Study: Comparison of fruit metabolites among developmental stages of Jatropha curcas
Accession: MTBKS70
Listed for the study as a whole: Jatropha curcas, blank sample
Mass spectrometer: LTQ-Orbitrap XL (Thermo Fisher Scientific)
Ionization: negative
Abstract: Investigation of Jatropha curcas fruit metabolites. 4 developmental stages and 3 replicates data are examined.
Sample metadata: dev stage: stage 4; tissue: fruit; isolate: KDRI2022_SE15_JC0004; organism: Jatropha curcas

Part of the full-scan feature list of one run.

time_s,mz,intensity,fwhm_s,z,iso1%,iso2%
777,287.089,3.4e5,11,-,-,-
777,289.087,1.5e5,9,-,-,-
777,314.108,1.5e5,9,-,-,-
779,405.139,2.5e5,12,1,18,-
779,159.030,9.4e4,18,-,-,-
781,222.956,6.1e5,517,-,-,-
781,186.077,3.0e5,14,-,-,-
781,865.295,1.4e5,38,-,-,-
781,833.356,1.3e5,23,-,-,-
781,479.089,9.2e4,11,-,-,-
782,369.129,2.2e5,18,-,-,-
782,232.082,1.4e5,11,-,-,-
782,201.124,8.3e4,11,-,-,-
784,333.118,1.7e5,11,-,-,-
784,877.329,1.2e5,105,-,-,-
784,432.062,9.8e4,37,-,-,-
786,309.112,6.0e5,11,1,13,-
786,175.024,2.5e5,18,-,-,-
786,329.087,1.1e5,12,-,-,-
788,493.118,3.8e5,11,1,21,-
788,644.211,2.6e5,11,1,29,-
788,591.212,1.5e5,7,-,-,-
788,646.197,8.4e4,9,-,-,-
788,539.123,8.3e4,11,-,-,-
789,147.066,2.5e5,11,-,-,-
789,237.043,1.2e5,11,-,-,-
789,605.228,1.1e5,9,-,-,-
789,183.029,9.1e4,14,-,-,-
789,658.226,8.9e4,14,-,-,-
791,421.134,5.2e5,11,1,18,-
791,323.098,4.0e5,9,-,-,-
791,277.092,2.3e5,11,-,-,-
791,575.217,1.9e5,7,-,-,-
791,144.045,1.4e5,11,-,-,-
791,626.200,1.4e5,9,-,-,-
791,724.237,1.1e5,9,-,-,-
791,199.075,8.0e4,32,-,-,-
793,315.084,4.9e5,7,-,-,-
793,429.160,4.8e5,11,1,18,-
793,499.076,4.8e5,9,1,22,65
